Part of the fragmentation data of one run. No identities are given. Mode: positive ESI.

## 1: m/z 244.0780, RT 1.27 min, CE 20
40.9655 20
41.0386 54
42.0368 36
44.0491 52
60.0454 20
61.0411 36
68.0498 27
69.0525 23
70.0642 100
71.0832 39
84.0782 26
114.0649 59
132.0645 52
199.1467 21

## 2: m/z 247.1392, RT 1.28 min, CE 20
41.0400 9
43.0176 18
44.0490 100
45.0332 10
55.0167 10
55.0552 12
58.0658 11
60.0516 9
65.0472 10
70.0298 9
70.0649 63
71.0488 15
114.0662 23
247.1395 12

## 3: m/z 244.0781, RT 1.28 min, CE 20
43.0288 35
43.0406 32
44.0492 100
70.0649 77
71.0131 25
71.0699 39
80.9463 29
93.8712 29
114.0665 57
130.0500 22
132.0648 84
141.0450 28
147.1121 28
198.1246 43

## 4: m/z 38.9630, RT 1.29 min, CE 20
132.6944 100
180.9579 100
225.4757 100
372.7379 100
502.4453 100

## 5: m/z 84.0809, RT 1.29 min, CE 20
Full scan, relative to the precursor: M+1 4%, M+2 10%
42.0335 100
54.0337 13
56.0498 89
69.0585 23
84.0826 27

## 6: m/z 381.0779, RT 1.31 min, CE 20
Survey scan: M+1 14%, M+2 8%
40.9609 98
73.0284 46
114.0672 41
138.0567 74
144.0679 30
158.9111 37
182.0566 30
185.0397 31
191.0488 31
203.0513 100
263.0776 34
331.6631 42
343.0554 30
381.0785 54

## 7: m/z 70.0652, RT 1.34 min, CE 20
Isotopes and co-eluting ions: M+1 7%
41.0379 100
42.0329 63
53.0378 52
70.0647 44

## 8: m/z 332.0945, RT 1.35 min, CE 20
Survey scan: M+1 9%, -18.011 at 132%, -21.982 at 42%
40.9606 73
43.0189 34
57.0685 29
71.9902 32
84.0413 65
98.9758 41
109.0721 39
130.0503 27
142.9371 32
143.0364 37
206.0418 27
209.0878 32
314.0817 100
332.0954 79

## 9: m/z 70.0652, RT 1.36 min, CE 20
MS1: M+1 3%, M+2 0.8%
41.0389 14
41.0470 3
43.0169 8
43.0560 8
44.0485 11
47.1492 2
49.7749 2
53.0380 8
55.0293 7
57.5793 2
70.0651 100

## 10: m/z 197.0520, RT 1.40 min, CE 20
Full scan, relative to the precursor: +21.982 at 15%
43.0181 100
57.9927 8
65.0411 22
110.0695 28
110.0811 57
136.0851 34
145.1287 8
151.0404 32
153.0873 42

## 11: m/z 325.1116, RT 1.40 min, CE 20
41.0382 100
42.0338 92
61.0394 96
104.9496 66
131.0503 68
146.0535 66
154.0473 64
162.0151 98
168.0624 94
187.0471 77
205.0564 74
213.1044 81
228.0765 58
289.0534 85

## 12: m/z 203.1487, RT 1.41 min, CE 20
43.0172 53
44.0492 28
46.0649 100
56.0487 20
57.0692 17
59.0341 16
60.0444 20
70.0653 96
71.0587 27
84.0435 14
84.0787 38
98.0944 30
99.0994 14
112.1119 16

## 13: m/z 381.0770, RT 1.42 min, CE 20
41.0428 81
46.0636 73
53.0382 58
57.0333 58
68.0578 70
108.0468 60
115.0216 47
129.1018 51
139.0584 77
146.0803 60
168.0663 77
186.0762 100
188.0604 52
205.0861 68

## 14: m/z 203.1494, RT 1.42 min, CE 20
42.0330 46
42.6979 17
43.0181 40
44.0492 41
46.0652 50
56.0494 28
57.0456 32
60.0454 22
67.0531 17
70.0653 100
74.0236 21
84.0813 67
98.0971 18
158.1284 35

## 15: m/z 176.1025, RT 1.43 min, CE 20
41.0390 60
43.0181 100
43.0290 21
43.0534 34
44.0496 18
45.0343 30
46.0654 45
60.0557 66
70.0653 38
71.0498 55
106.9440 24
129.0156 16
130.0976 62
176.1027 31

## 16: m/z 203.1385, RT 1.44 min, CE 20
41.0385 31
42.0340 56
43.0179 65
43.0532 19
44.0493 64
46.0663 28
55.0564 22
56.0493 37
70.0648 100
71.0601 38
84.0804 92
85.0640 17
98.0965 23
161.1281 19

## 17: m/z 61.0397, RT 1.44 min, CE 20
44.0122 100

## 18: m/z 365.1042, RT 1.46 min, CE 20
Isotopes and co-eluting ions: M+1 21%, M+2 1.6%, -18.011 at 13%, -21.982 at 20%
46.0305 15
83.9987 12
110.0661 13
125.0217 11
130.0483 13
138.0534 20
173.0901 14
185.0408 53
187.0593 11
203.0509 51
229.1202 17
244.0487 12
246.0793 27
365.1036 100

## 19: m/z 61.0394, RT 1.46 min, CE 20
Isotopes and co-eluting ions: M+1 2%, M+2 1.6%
44.0484 100

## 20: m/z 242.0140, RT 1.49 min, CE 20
44.0519 13
44.9792 58
46.9950 28
47.9899 24
55.0169 36
57.0343 13
61.0411 13
74.0052 89
78.9669 100
84.0454 25
120.0111 28
127.0492 13
185.0420 12
224.0688 13

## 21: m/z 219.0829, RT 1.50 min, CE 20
42.7994 12
42.9845 83
43.9431 12
56.0487 32
58.0667 100
67.0528 46
71.8834 12
74.0599 47
96.6600 12
116.0685 41
130.0855 56
147.1137 38
175.1193 87
200.1131 12

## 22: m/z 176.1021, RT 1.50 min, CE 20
41.0380 41
43.0184 32
44.0171 35
53.0394 24
55.0171 44
60.0547 100
71.0490 85
147.0243 18
160.5919 5
176.1026 21

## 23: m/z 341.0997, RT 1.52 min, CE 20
42.0427 33
44.0507 43
70.0651 82
76.0210 51
97.0262 33
100.0196 100
118.0324 45
127.0383 61
138.0524 35
162.0223 65
179.0467 40
203.0463 67
213.0480 39
229.1166 82

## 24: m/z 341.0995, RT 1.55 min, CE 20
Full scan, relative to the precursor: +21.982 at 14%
43.0184 63
81.0350 69
95.0608 62
100.0218 98
100.0328 83
110.0708 87
116.0165 66
145.0482 85
162.0213 67
179.0498 75
203.0487 66
211.0693 100
244.1346 69
245.1133 73

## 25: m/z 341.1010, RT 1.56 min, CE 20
57.0352 57
67.0524 43
69.0333 100
76.0219 38
100.0208 48
109.0317 43
120.0837 44
127.0386 63
162.0219 83
179.0478 88
202.0535 46
203.0460 67
221.0604 42
245.1131 46

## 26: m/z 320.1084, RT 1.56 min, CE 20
55.0178 52
56.0509 66
70.0643 100
86.0599 42
127.0483 61
130.0501 46
145.0612 58
161.1080 44
185.0407 42
185.5579 43
187.0708 68
190.0897 39
202.0829 40
302.0980 41

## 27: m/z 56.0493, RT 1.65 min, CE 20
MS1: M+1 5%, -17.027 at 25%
50.6760 100

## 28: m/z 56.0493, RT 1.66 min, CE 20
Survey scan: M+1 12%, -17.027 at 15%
51.6733 100

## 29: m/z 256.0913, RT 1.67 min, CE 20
42.0337 44
43.0176 70
44.0505 46
44.9973 37
45.0334 65
55.0183 61
56.0492 100
57.0340 52
60.0598 38
110.0697 50
114.0897 37
125.0713 36
156.0767 68
212.1050 41

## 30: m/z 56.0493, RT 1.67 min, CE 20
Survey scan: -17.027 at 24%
55.9335 100

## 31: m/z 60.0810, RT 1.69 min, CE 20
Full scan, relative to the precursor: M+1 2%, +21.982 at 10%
42.0213 100
43.0177 68
43.0319 56
44.0492 32
60.0806 58

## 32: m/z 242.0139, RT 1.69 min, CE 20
43.0422 19
44.9799 100
46.9948 29
47.9905 19
55.0181 22
68.0475 17
69.0341 24
72.0798 20
74.0060 50
78.9681 30
84.0424 21
120.0095 18
122.0226 16
152.9743 17

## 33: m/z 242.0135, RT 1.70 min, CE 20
43.0205 25
44.9804 52
45.0332 33
46.9945 28
47.9894 58
55.0168 39
56.0513 42
68.0499 23
70.0659 100
74.0052 96
74.0232 23
78.9670 62
96.0441 33
109.0743 31

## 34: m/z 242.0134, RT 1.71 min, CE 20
41.0393 28
44.9795 100
53.0390 22
54.0337 20
70.0652 95
74.0326 23
78.9653 29
90.9668 20
96.0782 20
107.0224 20
108.0541 20
112.0504 30
120.0101 23
126.0678 22

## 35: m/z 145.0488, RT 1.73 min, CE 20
41.0374 43
42.0338 65
43.0177 100
44.0638 13
46.0377 14
53.0390 18
57.0333 13
57.0577 28
58.0647 28
60.0791 15
69.0352 15
70.0665 25
85.0277 44
98.0966 21

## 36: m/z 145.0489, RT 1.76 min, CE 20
41.0389 25
42.0336 11
43.0178 100
43.0414 17
44.0492 14
57.0334 39
58.0648 48
59.0497 17
59.0724 28
71.0717 12
84.0807 48
86.0323 11
98.0947 24
99.0984 10

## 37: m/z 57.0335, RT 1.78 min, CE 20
42.0332 100

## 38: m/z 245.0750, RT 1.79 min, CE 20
43.0176 88
44.0493 64
54.0334 78
55.0181 100
56.0491 42
57.0334 46
65.0382 39
68.0491 49
120.0432 46
155.0447 56
163.0502 41
167.0435 43
191.0434 58
209.0542 59

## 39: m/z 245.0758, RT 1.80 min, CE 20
41.0384 36
43.0178 50
44.0498 35
54.0333 59
55.0176 94
57.0329 50
65.0383 51
82.0283 51
125.0347 60
155.0448 67
163.0509 31
167.0444 33
191.0444 100
209.0551 37

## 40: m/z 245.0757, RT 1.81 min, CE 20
41.0388 33
43.0176 47
44.0494 42
54.0336 94
55.0175 100
57.0336 40
82.0292 32
125.0333 71
155.0451 46
163.0500 33
167.0448 48
179.0445 46
191.0445 99
209.0547 38

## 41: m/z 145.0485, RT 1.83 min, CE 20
41.0380 13
42.0337 34
43.0177 100
43.0485 10
54.0060 6
55.0563 9
57.0436 14
58.0643 29
58.9950 5
69.0333 5
70.0643 10
84.0447 11
85.0287 55
85.0818 6

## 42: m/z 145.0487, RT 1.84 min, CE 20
41.0397 17
43.0176 100
43.0258 28
43.0453 26
45.0336 20
55.0557 15
56.0250 14
57.0353 16
58.0648 30
59.0729 14
60.0816 17
61.0579 18
70.0666 21
129.0780 16

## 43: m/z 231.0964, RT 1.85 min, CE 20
41.0383 25
43.0176 39
43.0280 12
46.0289 13
58.0656 15
70.0286 21
70.0644 100
88.0365 29
108.0910 15
168.0626 10
171.0745 11
194.0630 11
195.0754 14
196.0585 22

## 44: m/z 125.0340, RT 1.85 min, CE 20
42.0336 24
43.0291 19
50.8810 2
53.0063 15
53.0389 26
54.0329 71
55.0182 100
55.0461 14
55.4375 4
68.0494 22
82.0287 18
83.0585 10
84.0797 17
100.1445 2

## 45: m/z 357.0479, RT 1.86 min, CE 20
42.0337 11
44.0499 19
58.0655 11
61.0272 11
69.0351 30
88.0749 15
98.0955 12
114.0656 100
120.0541 11
130.0835 12
166.0936 17
182.0809 22
217.1286 24
217.1550 85

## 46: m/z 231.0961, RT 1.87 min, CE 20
43.0178 100
46.0292 18
55.0169 27
56.0583 19
67.0541 20
70.0297 21
70.0660 83
84.0807 20
88.0393 14
116.0702 27
146.6246 15
171.0739 22
196.0585 38
231.0963 17

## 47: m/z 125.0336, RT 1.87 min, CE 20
41.1055 3
42.0341 68
43.0173 16
48.4969 3
53.0003 25
54.0341 57
54.0777 8
54.6304 6
55.0175 100
55.0280 32
56.0514 10
80.0492 20
82.0638 15

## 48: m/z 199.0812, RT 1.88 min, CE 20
42.0338 38
42.0399 37
43.0175 43
45.0449 39
56.0500 29
58.0662 30
69.0525 38
70.0643 100
96.0417 37
109.0759 29
124.0485 33
157.0706 62
181.0711 61
182.1140 34

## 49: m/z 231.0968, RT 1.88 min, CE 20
42.0336 17
43.0175 86
44.0529 16
46.0284 17
53.0387 17
55.0541 21
58.0656 18
70.0284 22
70.0653 100
88.0383 16
97.0822 15
116.0693 70
125.0660 16
196.0618 19

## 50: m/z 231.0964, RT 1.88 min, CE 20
43.0176 42
44.0495 18
46.0290 27
56.0491 24
60.0816 11
70.0297 14
70.0644 100
87.0628 13
88.0381 11
116.0709 11
138.0930 11
141.0752 7
172.0800 11
196.0602 23

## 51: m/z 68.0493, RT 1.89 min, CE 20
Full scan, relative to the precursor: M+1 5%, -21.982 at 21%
68.0489 100

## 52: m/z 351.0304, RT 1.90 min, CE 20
45.0335 29
49.5885 35
56.0514 30
57.0325 88
58.9951 53
70.0656 43
85.0266 44
112.0209 32
112.0284 35
130.0874 29
171.0633 85
178.0047 39
186.0217 100
199.1073 28

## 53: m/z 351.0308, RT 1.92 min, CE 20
42.0346 24
44.0492 27
58.9999 21
80.0508 31
85.0291 27
98.0576 29
115.0512 20
131.9926 25
142.0333 31
159.0261 21
177.0845 21
186.0218 100
216.1216 42
220.0733 25

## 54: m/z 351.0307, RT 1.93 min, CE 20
40.6234 36
46.0646 36
58.9956 49
71.0480 31
74.0057 28
119.0167 43
134.0463 38
146.3737 36
170.0912 30
171.0645 100
186.0936 31
202.0683 30
203.0370 31
261.0301 31

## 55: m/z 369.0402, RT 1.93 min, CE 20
45.0332 22
55.0179 30
74.0082 23
85.0263 19
120.0098 23
130.0489 16
141.0164 41
142.0319 26
177.0403 30
186.0216 100
187.0216 16
229.1528 21
248.0227 28
253.0919 18

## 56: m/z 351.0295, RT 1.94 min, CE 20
43.0174 81
46.0291 32
57.0331 32
60.0806 55
85.0279 100
128.1068 34
130.0318 48
134.0428 33
140.0179 49
164.0295 39
171.0656 62
186.0211 68
215.0080 37
233.0599 39

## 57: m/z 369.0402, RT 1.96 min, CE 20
41.0390 82
45.0341 49
54.0349 37
55.0177 38
69.0337 35
70.0652 32
141.0182 53
154.0516 54
177.0393 68
177.9973 59
186.0210 100
188.0377 35
229.1550 33
248.0221 79

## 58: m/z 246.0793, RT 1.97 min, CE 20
41.0384 26
43.0182 15
44.0495 12
54.0340 37
55.0176 100
65.0378 12
82.0275 12
125.0331 39
139.0505 14
155.0442 45
163.0485 26
167.0445 19
191.0436 25
209.0542 21

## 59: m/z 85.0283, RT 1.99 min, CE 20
42.6576 20
56.0269 33
57.0326 22
57.4304 26
85.0276 100

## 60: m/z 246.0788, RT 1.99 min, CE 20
43.0179 66
54.0336 70
55.0177 86
56.0491 47
65.0378 55
68.0495 45
70.0645 34
82.0281 33
125.0332 73
155.0448 45
163.0483 29
167.0440 27
179.0445 33
191.0441 100

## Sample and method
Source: Homo sapiens
Instrument: Bruker TIMS tof MS
Material: urine
Extract: FASP residue (concentrate)
Sample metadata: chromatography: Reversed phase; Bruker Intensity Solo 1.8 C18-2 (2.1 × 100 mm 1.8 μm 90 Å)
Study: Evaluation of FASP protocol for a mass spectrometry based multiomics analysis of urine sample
